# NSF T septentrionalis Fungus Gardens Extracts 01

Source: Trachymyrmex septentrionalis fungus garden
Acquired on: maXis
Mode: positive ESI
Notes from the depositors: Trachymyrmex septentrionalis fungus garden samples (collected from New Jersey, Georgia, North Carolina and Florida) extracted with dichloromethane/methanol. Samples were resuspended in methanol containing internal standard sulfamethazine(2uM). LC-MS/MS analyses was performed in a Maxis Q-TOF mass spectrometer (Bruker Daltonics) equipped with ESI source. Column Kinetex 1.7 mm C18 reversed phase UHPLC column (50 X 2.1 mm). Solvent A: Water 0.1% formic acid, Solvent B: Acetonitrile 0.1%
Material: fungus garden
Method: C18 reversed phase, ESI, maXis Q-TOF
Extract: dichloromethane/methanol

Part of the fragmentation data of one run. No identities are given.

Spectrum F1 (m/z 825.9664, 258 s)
> 823.0052 (47)
> 822.0270 (100)
> 765.9905 (44)
> 760.8051 (48)
> 742.8315 (63)
> 685.9459 (47)
> 667.3233 (55)
> 657.0276 (58)
> 655.1898 (44)
> 647.8923 (68)
> 620.7153 (42)
> 599.1379 (60)
> 599.0043 (55)
> 457.9759 (38)
> 452.8704 (73)
> 446.0057 (37)
> 437.1072 (69)
> 275.0251 (60)

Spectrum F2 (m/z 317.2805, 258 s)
> 315.2085 (8)
> 273.9323 (7)
> 257.2333 (7)
> 256.2305 (83)
> 249.0874 (9)
> 240.9503 (10)
> 239.2285 (9)
> 239.2025 (15)
> 238.2146 (100)
> 237.9730 (10)
> 233.0961 (8)
> 225.2099 (7)
> 216.1293 (7)
> 210.1911 (10)
> 200.0672 (8)
> 193.0030 (5)
> 181.1578 (7)
> 178.0945 (13)

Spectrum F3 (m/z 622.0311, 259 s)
> 622.0258 (100)
> 568.1870 (24)
> 540.0070 (21)
> 522.1449 (13)
> 522.0908 (15)
> 516.0655 (14)
> 499.6921 (14)
> 496.0358 (12)
> 487.0696 (12)
> 479.2245 (11)
> 458.2539 (14)
> 367.0186 (11)
> 363.9544 (11)
> 331.1033 (14)
> 326.2036 (15)
> 302.9663 (20)
> 293.1183 (16)
> 291.1094 (11)

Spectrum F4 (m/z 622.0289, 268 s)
> 622.0203 (100)
> 558.0179 (9)
> 526.2711 (9)
> 509.0066 (11)
> 495.2426 (10)
> 461.6543 (11)
> 416.8075 (11)
> 391.7560 (11)
> 368.9944 (9)
> 337.1527 (13)
> 304.1378 (17)
> 251.0995 (12)
> 247.0992 (11)
> 242.9777 (15)
> 242.8973 (9)
> 238.9295 (11)
> 226.8742 (10)
> 218.9459 (9)

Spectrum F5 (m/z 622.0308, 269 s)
> 622.0302 (100)
> 582.4004 (15)
> 543.3846 (16)
> 540.0120 (20)
> 524.9630 (13)
> 484.1849 (15)
> 460.5113 (16)
> 459.4124 (16)
> 415.9659 (13)
> 373.0733 (18)
> 344.3781 (13)
> 336.9872 (15)
> 329.2204 (13)
> 322.2112 (15)
> 274.9888 (13)
> 234.1206 (18)
> 224.9761 (14)
> 187.9968 (15)

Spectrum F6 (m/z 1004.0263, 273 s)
> 1001.4820 (11)
> 944.9760 (12)
> 943.9923 (100)
> 922.0168 (13)
> 889.2691 (10)
> 882.6699 (12)
> 880.3880 (22)
> 863.0013 (12)
> 823.0411 (12)
> 812.5867 (13)
> 704.9395 (11)
> 678.2999 (14)
> 675.8109 (12)
> 671.8692 (13)
> 639.2172 (15)
> 568.0726 (10)
> 511.1292 (12)
> 391.6634 (11)

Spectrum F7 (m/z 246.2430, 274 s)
> 246.2409 (100)
> 244.2042 (24)
> 231.1038 (6)
> 230.0998 (22)
> 229.2321 (7)
> 228.2304 (19)
> 220.0920 (11)
> 212.1993 (12)
> 202.0863 (11)
> 199.0608 (7)
> 190.0699 (20)

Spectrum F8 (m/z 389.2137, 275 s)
> 387.2483 (8)
> 355.9849 (9)
> 349.0320 (12)
> 331.1338 (10)
> 323.0094 (12)
> 290.9839 (10)
> 287.2162 (13)
> 260.9287 (14)
> 253.1389 (10)
> 253.1091 (10)
> 251.9329 (16)
> 246.9556 (12)
> 242.0893 (12)
> 232.9953 (9)
> 207.0957 (15)
> 186.9869 (10)
> 178.0911 (13)
> 177.0858 (100)

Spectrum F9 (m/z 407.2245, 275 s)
> 372.9759 (8)
> 365.1514 (13)
> 336.1631 (11)
> 329.1892 (11)
> 309.0389 (11)
> 283.1590 (11)
> 271.1004 (8)
> 267.7971 (10)
> 264.8527 (9)
> 258.0805 (15)
> 254.9630 (12)
> 254.1424 (25)
> 253.1447 (12)
> 253.1057 (15)
> 221.0271 (13)
> 216.1319 (12)
> 207.0951 (56)
> 177.0907 (100)

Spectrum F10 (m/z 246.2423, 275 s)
> 246.2442 (100)
> 244.2073 (14)
> 244.1122 (10)
> 230.2368 (13)
> 230.0966 (13)
> 229.0625 (10)
> 228.2312 (19)
> 220.0697 (14)
> 219.0911 (51)
> 216.7747 (6)
> 215.0845 (7)
> 206.0851 (10)
> 203.1108 (15)
> 202.2242 (10)
> 202.0594 (18)

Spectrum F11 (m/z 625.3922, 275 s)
> 622.0182 (22)
> 491.3279 (21)
> 477.2825 (43)
> 476.2867 (96)
> 449.2673 (27)
> 405.2417 (28)
> 393.2506 (53)
> 378.2366 (66)
> 336.1886 (30)
> 322.2104 (100)
> 310.1755 (50)
> 292.1649 (96)
> 286.1795 (42)
> 265.1556 (65)
> 215.1392 (35)
> 209.1298 (88)
> 196.0836 (20)
> 181.1324 (25)

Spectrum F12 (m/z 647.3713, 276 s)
> 647.3717 (100)
> 630.3638 (3)
> 629.3629 (7)
> 604.3448 (7)
> 603.3453 (4)
> 601.3734 (4)
> 585.3423 (3)
> 520.5459 (3)
> 418.8431 (3)
> 413.0536 (3)
> 396.0432 (3)
> 333.1795 (3)
> 332.1676 (2)
> 313.1036 (3)
> 281.1557 (3)
> 236.1559 (3)
> 211.0978 (2)
> 207.1077 (2)

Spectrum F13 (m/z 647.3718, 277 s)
> 647.3745 (100)
> 630.3543 (10)
> 629.3661 (19)
> 603.3637 (6)
> 601.3726 (4)
> 553.2359 (6)
> 543.2329 (5)
> 522.2186 (3)
> 500.9120 (3)
> 474.2690 (4)
> 444.2419 (9)
> 436.4815 (4)
> 424.7352 (4)
> 410.9412 (3)
> 339.8989 (6)
> 192.1517 (4)
> 187.0234 (3)
> 173.1292 (4)

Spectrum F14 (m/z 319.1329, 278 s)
> 309.0333 (8)
> 299.1234 (15)
> 284.0298 (6)
> 283.9146 (7)
> 277.0518 (10)
> 225.0832 (7)
> 197.0938 (100)
> 182.0722 (89)
> 181.0663 (32)
> 179.0835 (17)
> 178.0889 (9)
> 169.0615 (5)

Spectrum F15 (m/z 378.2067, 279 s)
> 359.1949 (20)
> 336.0294 (14)
> 290.9480 (18)
> 280.2320 (16)
> 279.0559 (14)
> 266.9603 (16)
> 262.0958 (14)
> 261.0830 (14)
> 253.1095 (16)
> 252.0725 (15)
> 243.0789 (19)
> 233.0876 (16)
> 223.0789 (17)
> 217.0996 (54)
> 216.0925 (15)
> 215.0848 (100)
> 205.1017 (19)
> 202.0788 (18)

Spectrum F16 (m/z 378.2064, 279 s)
> 340.1718 (13)
> 307.0945 (18)
> 300.9143 (16)
> 275.1306 (12)
> 261.0925 (12)
> 256.9641 (18)
> 248.9547 (17)
> 244.0889 (27)
> 243.0799 (12)
> 233.0899 (20)
> 225.1237 (21)
> 225.0606 (17)
> 218.1021 (30)
> 217.1001 (42)
> 216.0865 (18)
> 215.0830 (100)
> 202.0759 (27)
> 177.0895 (14)

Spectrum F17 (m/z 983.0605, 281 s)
> 965.5038 (14)
> 922.0062 (100)
> 818.7614 (12)
> 815.6569 (19)
> 786.8805 (12)
> 745.1588 (11)
> 718.3565 (15)
> 717.0045 (12)
> 710.3286 (13)
> 688.9448 (12)
> 680.1378 (18)
> 658.0400 (15)
> 650.9545 (20)
> 439.7113 (11)
> 394.9731 (18)
> 333.7253 (14)
> 307.2064 (12)
> 267.1523 (12)

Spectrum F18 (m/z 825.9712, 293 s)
> 825.9668 (100)
> 823.0003 (11)
> 807.1621 (16)
> 789.0397 (12)
> 770.0255 (12)
> 765.8853 (12)
> 669.5675 (12)
> 629.7172 (16)
> 560.9341 (12)
> 550.3643 (16)
> 516.7538 (12)
> 497.2137 (12)
> 419.0519 (12)
> 376.1979 (14)
> 361.0179 (12)
> 332.1674 (14)
> 316.1746 (11)
> 315.1433 (11)

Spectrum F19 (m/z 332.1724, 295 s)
> 332.1719 (100)
> 323.9226 (12)
> 323.6635 (16)
> 323.1709 (42)
> 314.6992 (11)
> 310.1612 (80)
> 309.8624 (11)
> 301.6813 (15)
> 301.1533 (92)
> 294.2243 (11)
> 268.1253 (13)
> 266.9014 (11)
> 217.1581 (14)
> 209.1300 (29)
> 197.0660 (14)
> 190.9928 (11)
> 184.9451 (14)
> 181.1324 (13)

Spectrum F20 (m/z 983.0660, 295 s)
> 943.9952 (15)
> 924.0167 (22)
> 923.0092 (30)
> 921.9942 (100)
> 912.7214 (19)
> 716.7877 (15)
> 715.9260 (17)
> 696.6774 (16)
> 658.1731 (18)
> 657.2243 (14)
> 656.9095 (14)
> 647.1485 (14)
> 629.9615 (14)
> 527.3474 (14)
> 470.3385 (19)
> 420.9045 (16)
> 402.9388 (18)
> 379.2002 (15)

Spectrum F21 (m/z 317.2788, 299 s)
> 299.1098 (13)
> 261.1014 (7)
> 260.0533 (11)
> 258.2354 (11)
> 257.2276 (25)
> 256.2278 (100)
> 239.2132 (10)
> 238.2148 (39)
> 233.1187 (7)
> 226.9100 (9)
> 226.0883 (16)
> 225.0849 (6)
> 213.2043 (8)
> 213.0914 (5)
> 212.9273 (14)
> 187.0774 (11)

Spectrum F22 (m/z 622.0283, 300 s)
> 622.0316 (100)
> 540.0062 (29)
> 532.8786 (19)
> 506.2444 (14)
> 495.0110 (11)
> 491.3033 (11)
> 486.0499 (11)
> 462.1565 (12)
> 460.8458 (12)
> 441.0309 (11)
> 413.9983 (15)
> 402.4030 (13)
> 347.1455 (13)
> 340.6559 (16)
> 287.0310 (15)
> 281.1495 (12)
> 278.1049 (17)
> 185.0893 (12)

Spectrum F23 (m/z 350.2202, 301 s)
> 350.2242 (100)
> 332.2138 (7)
> 332.1535 (4)
> 331.2109 (6)
> 304.1543 (7)
> 278.1300 (12)
> 276.9848 (9)
> 276.9469 (9)
> 266.1213 (7)
> 265.1166 (13)
> 261.0639 (12)
> 259.1986 (7)
> 249.1275 (11)
> 236.0715 (9)
> 225.1500 (10)
> 216.9674 (8)

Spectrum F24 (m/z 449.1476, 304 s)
> 411.0924 (7)
> 401.2430 (5)
> 394.0889 (9)
> 393.0862 (59)
> 355.0347 (7)
> 345.0472 (5)
> 338.0264 (10)
> 337.0223 (100)
> 290.9127 (5)
> 260.9976 (9)
> 254.9847 (5)
> 240.1232 (5)
> 240.0429 (5)
> 231.0734 (5)
> 215.0701 (8)
> 213.0862 (6)
> 201.0945 (9)
> 187.0147 (5)

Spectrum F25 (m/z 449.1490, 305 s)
> 441.1129 (3)
> 411.0918 (3)
> 394.0868 (5)
> 393.0851 (44)
> 390.1184 (3)
> 355.0331 (8)
> 340.1473 (3)
> 338.0244 (12)
> 337.0232 (100)
> 331.1381 (5)
> 314.8705 (3)
> 307.0237 (4)
> 296.9958 (3)
> 290.6873 (3)
> 255.0904 (3)
> 227.0410 (5)
> 222.1362 (3)
> 189.1197 (3)

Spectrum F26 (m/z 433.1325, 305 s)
> 367.1209 (22)
> 357.1342 (96)
> 340.1277 (20)
> 339.1251 (23)
> 329.1352 (17)
> 327.0919 (46)
> 326.0892 (71)
> 324.1390 (18)
> 310.0999 (70)
> 298.0984 (50)
> 286.0962 (23)
> 284.1228 (16)
> 271.0830 (18)
> 270.1030 (16)
> 259.0876 (16)
> 258.1038 (21)
> 243.0875 (26)
> 232.1011 (100)

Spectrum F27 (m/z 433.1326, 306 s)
> 369.1530 (15)
> 368.1326 (19)
> 367.1067 (16)
> 357.1353 (52)
> 340.1227 (15)
> 339.1247 (34)
> 339.0956 (15)
> 327.1128 (21)
> 326.0901 (62)
> 310.1020 (30)
> 299.0755 (14)
> 298.0990 (20)
> 288.1088 (16)
> 271.0922 (44)
> 270.0933 (17)
> 233.1022 (25)
> 232.1021 (100)
> 231.0951 (19)

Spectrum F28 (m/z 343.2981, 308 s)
> 341.2528 (8)
> 341.2120 (5)
> 324.9772 (6)
> 324.2268 (8)
> 285.1050 (9)
> 284.2490 (6)
> 283.2460 (19)
> 282.2422 (100)
> 247.1301 (10)
> 242.1585 (8)
> 240.2300 (22)
> 221.1198 (7)
> 198.1964 (8)
> 197.1902 (14)
> 177.1025 (9)

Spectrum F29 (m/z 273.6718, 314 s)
> 272.1485 (2)
> 272.0840 (2)
> 271.2709 (7)
> 257.1101 (3)
> 256.8237 (2)
> 256.2468 (3)
> 255.2461 (5)
> 254.2464 (13)
> 242.2366 (3)
> 241.2349 (20)
> 240.2314 (100)
> 237.1304 (3)
> 227.1387 (4)
> 218.8086 (3)
> 209.2011 (5)
> 195.1440 (4)
> 184.1351 (4)
> 183.1730 (3)

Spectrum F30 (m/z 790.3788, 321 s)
> 409.1627 (42)
> 404.2166 (2)
> 389.1861 (5)
> 388.1823 (20)
> 387.1787 (100)
> 369.1701 (3)
> 286.1057 (2)
> 281.1004 (6)
> 268.1241 (7)
> 267.1226 (42)
